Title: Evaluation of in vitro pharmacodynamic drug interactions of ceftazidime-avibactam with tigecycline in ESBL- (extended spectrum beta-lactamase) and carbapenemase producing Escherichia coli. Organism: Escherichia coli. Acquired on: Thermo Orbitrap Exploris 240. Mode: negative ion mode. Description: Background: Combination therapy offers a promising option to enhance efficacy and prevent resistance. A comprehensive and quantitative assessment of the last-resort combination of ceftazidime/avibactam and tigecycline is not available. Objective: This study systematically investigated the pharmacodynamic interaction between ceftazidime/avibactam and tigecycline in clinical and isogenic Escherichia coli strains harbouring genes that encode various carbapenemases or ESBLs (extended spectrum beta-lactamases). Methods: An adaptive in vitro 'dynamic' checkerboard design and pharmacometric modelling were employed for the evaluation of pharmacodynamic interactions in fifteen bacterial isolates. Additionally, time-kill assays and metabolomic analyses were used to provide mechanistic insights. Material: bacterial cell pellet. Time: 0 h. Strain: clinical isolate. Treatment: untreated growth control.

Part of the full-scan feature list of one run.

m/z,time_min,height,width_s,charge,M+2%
106.0696,11.50,5.0e5,5,-,-
187.9843,11.50,4.7e5,8,-,-
152.0598,11.50,1.7e5,5,-,-
404.5539,11.50,1.4e5,6,-,-
101.0245,11.50,1.2e5,19,-,-
181.9764,11.50,8.3e4,8,-,-
414.5473,11.50,7.7e4,6,-,-
183.9709,11.51,1.6e6,8,1,4
315.0812,11.51,1.3e6,5,1,-
133.0522,11.51,9.2e5,5,-,-
320.0979,11.51,7.2e5,5,1,-
168.0280,11.51,5.0e5,8,1,-
191.0199,11.51,4.0e5,10,1,-
331.0552,11.51,3.6e5,5,1,10
201.9814,11.51,3.3e5,7,-,-
336.0720,11.51,2.1e5,5,-,-
184.9710,11.51,1.9e5,8,-,-
342.0801,11.51,1.9e5,6,-,-
100.9337,11.51,1.6e5,9,-,-
404.5592,11.51,1.6e5,7,-,-
205.9949,11.51,1.2e5,6,-,-
134.8951,11.52,7.3e5,4,-,-
250.9880,11.52,4.6e5,9,-,-
337.0633,11.52,3.2e5,6,1,-
353.0374,11.52,2.4e5,5,-,-
173.0447,11.52,1.6e5,9,-,-
325.1147,11.52,9.4e4,6,-,-
244.0140,11.52,7.9e4,8,-,-
133.0144,11.53,2.8e5,18,-,-
102.0383,11.53,1.2e5,9,-,-
358.0542,11.53,1.2e5,6,-,-
359.0453,11.53,1.1e5,6,-,-
375.0192,11.53,9.4e4,5,-,-
61.0182,11.54,2.0e6,4,-,-
98.0248,11.54,3.9e5,11,-,-
245.1144,11.54,1.6e5,9,-,-
106.0411,11.54,1.2e5,3,-,-
205.0355,11.54,1.0e5,14,-,-
305.0789,11.55,4.2e5,5,-,-
310.0958,11.55,1.3e5,4,-,-
321.0529,11.55,9.4e4,5,-,-
163.0403,11.57,5.9e5,4,1,-
91.0554,11.57,1.9e5,6,-,-
181.0508,11.57,1.8e5,6,-,-
176.8435,11.58,9.9e4,18,-,-
304.9792,11.58,9.0e4,14,-,-
311.0016,11.58,7.9e4,5,-,-
180.9909,11.59,1.7e5,7,-,-
218.9423,11.59,1.0e5,9,-,-
327.0609,11.59,9.6e4,4,-,-
127.9721,11.59,8.4e4,6,-,-
194.9060,11.60,2.0e6,6,-,-
132.0304,11.60,9.2e5,8,1,-
136.8918,11.60,5.7e5,6,-,-
135.0404,11.60,3.6e5,4,-,-
91.0505,11.60,3.4e5,8,-,-
145.9827,11.60,1.3e5,6,-,-
311.0506,11.60,1.2e5,6,-,-
291.0632,11.60,1.1e5,6,-,-
295.0766,11.61,6.5e5,6,-,-
235.9690,11.61,2.7e5,6,-,-
165.0195,11.62,3.7e5,36,-,-
132.9004,11.63,9.9e4,14,-,-
194.9060,11.64,2.1e6,11,-,-
134.8948,11.64,1.8e6,9,-,-
136.8918,11.64,6.0e5,8,-,-
195.9060,11.64,3.0e5,16,1,-
135.8949,11.64,2.1e5,13,-,-
251.9846,11.64,1.5e5,13,-,-
237.9530,11.64,8.0e4,19,-,-
274.1047,11.64,8.0e4,8,-,-
218.0468,11.64,7.9e4,10,-,-
236.9530,11.65,5.6e5,21,-,-
221.0214,11.65,4.9e5,10,-,-
240.0288,11.65,8.7e4,11,-,-
61.0181,11.66,2.0e6,5,-,-
192.9115,11.66,1.0e5,17,-,-
134.8949,11.68,1.4e6,4,-,-
160.0825,11.69,3.1e5,6,-,-
116.9287,11.70,5.8e5,22,-,-
156.9910,11.70,4.9e5,6,-,-
61.0181,11.71,2.0e6,4,-,-
83.0251,11.72,3.5e5,53,-,-
345.0109,11.72,7.3e4,6,1,-
231.0988,11.73,8.9e5,5,1,-
257.0781,11.74,2.0e6,7,1,1
60.0189,11.75,8.4e4,7,-,-
61.0181,11.76,2.0e6,3,-,-
210.9318,11.76,7.9e4,15,-,-
160.0827,11.79,2.5e5,4,-,-
313.9312,11.79,1.0e5,14,-,-
61.0181,11.80,2.0e6,2,-,-
117.0195,11.80,6.2e5,3,-,-
172.9581,11.81,1.8e5,15,-,-
188.0567,11.81,1.1e5,8,-,-
179.0383,11.82,1.4e5,21,-,-
117.0195,11.83,1.7e6,2,-,-
73.0296,11.83,6.2e5,29,-,-
156.9910,11.83,5.0e5,24,-,-
196.9945,11.83,7.2e4,15,-,-
73.0295,11.87,2.0e6,2,-,-
160.0617,11.87,2.2e5,6,1,-
146.9661,11.88,1.7e6,13,-,-
145.0508,11.89,1.0e5,11,-,-
61.0181,11.90,2.1e6,10,-,-
106.0412,11.92,1.6e5,2,-,-
236.9783,11.92,7.2e4,13,-,-
221.0045,11.93,8.8e4,7,-,-
61.0181,11.96,2.1e6,4,-,-
179.0383,11.96,1.5e5,10,-,-
316.9659,11.96,1.4e5,9,-,-
217.9448,11.97,1.2e5,6,-,-
85.9997,11.97,9.9e4,44,-,-
174.9781,11.97,7.4e4,9,-,-
99.0088,11.98,2.0e6,5,1,-
146.9661,11.98,1.6e6,7,-,-
201.9971,11.98,1.4e6,7,1,-
257.0280,11.99,1.4e6,6,1,-
216.9447,11.99,1.0e6,8,1,5
273.0019,11.99,3.5e5,6,1,7
300.9919,11.99,2.2e5,7,-,-
294.9838,11.99,1.4e5,8,-,-
397.0371,11.99,1.3e5,6,-,-
413.0109,11.99,1.0e5,6,-,-
214.9876,11.99,9.1e4,8,-,-
199.0100,11.99,8.9e4,8,-,-
214.9502,11.99,7.9e4,6,-,-
199.0226,12.00,2.3e5,8,-,-
279.0099,12.00,2.3e5,8,-,-
456.9748,12.00,7.6e4,7,-,-
171.0066,12.01,3.7e5,6,-,-
61.0181,12.02,2.2e6,4,1,-
117.0225,12.05,3.0e5,4,-,-
401.0163,12.05,1.9e5,9,-,-
229.0120,12.06,1.4e5,5,-,-
194.9060,12.07,1.2e6,16,-,-
227.9370,12.08,8.2e4,4,-,-
145.0144,12.09,1.9e6,4,1,1
347.0403,12.09,1.5e5,6,1,-
235.9537,12.09,1.2e5,24,-,-
229.9920,12.09,8.3e4,5,-,-
61.0183,12.10,1.9e6,2,-,-
194.9060,12.10,1.3e6,2,-,-
644.0301,12.10,1.2e5,6,1,8
168.9910,12.10,1.1e5,6,-,-
606.0744,12.11,2.2e6,5,1,4
101.0245,12.11,7.5e5,6,-,-
628.0561,12.11,3.5e5,5,1,5
302.5338,12.11,3.1e5,5,1,-
313.9312,12.11,1.1e5,28,-,-
210.9318,12.11,9.1e4,24,-,-
61.0181,12.12,2.0e6,10,-,-
208.9348,12.13,2.3e5,23,-,-
278.0006,12.13,1.1e5,24,-,-
250.9817,12.14,1.3e5,24,-,-
286.9121,12.14,8.4e4,22,-,-
131.0351,12.17,1.7e5,17,-,-
245.0780,12.18,7.5e4,5,-,-
306.0499,12.19,6.9e5,7,1,1
243.0987,12.20,3.8e5,5,1,-
196.9945,12.21,8.7e4,22,-,-
146.9661,12.22,1.6e6,12,-,-
119.9471,12.22,8.8e4,15,-,-
229.0120,12.25,8.9e4,8,-,-
172.9581,12.26,2.1e5,23,-,-
247.0937,12.26,1.8e5,6,1,-
91.0302,12.27,7.7e4,31,-,-
155.0019,12.31,5.2e5,98,-,-
129.0195,12.32,5.0e5,4,-,-
232.0076,12.34,1.7e5,8,-,-
788.0895,12.34,8.2e4,8,1,-
134.8663,12.34,7.5e4,29,-,-
383.5485,12.35,1.7e5,8,-,-
129.0195,12.36,6.6e5,3,1,-
393.5421,12.36,3.2e5,8,2,-
132.8680,12.36,2.7e5,24,-,-
562.0481,12.36,1.7e5,5,1,-
117.0195,12.37,5.3e5,4,-,-
766.1073,12.37,2.5e5,11,1,-
606.0744,12.37,1.9e5,6,1,-
401.5292,12.37,1.1e5,9,2,-
83.0251,12.38,3.8e5,28,-,-
106.0412,12.38,1.5e5,3,-,-
295.1025,12.38,1.4e5,5,1,-
311.0765,12.38,7.9e4,5,-,-
255.1100,12.39,4.7e5,5,1,-
134.8650,12.39,1.2e5,27,-,-
519.6145,12.39,7.3e4,4,2,-
61.0181,12.40,2.1e6,10,-,-
129.0195,12.40,6.9e5,4,-,-
148.0334,12.40,3.5e5,9,-,-
393.0798,12.40,8.5e4,4,-,-
233.0780,12.41,1.7e6,3,1,2
96.9697,12.41,1.5e6,2,-,-
165.0195,12.41,2.9e5,12,-,-
158.9393,12.41,2.4e5,25,-,-
251.0038,12.41,1.5e5,6,-,-
272.8833,12.42,6.1e5,3,-,-
195.9060,12.42,5.2e5,3,1,-
236.9530,12.42,5.0e5,25,-,-
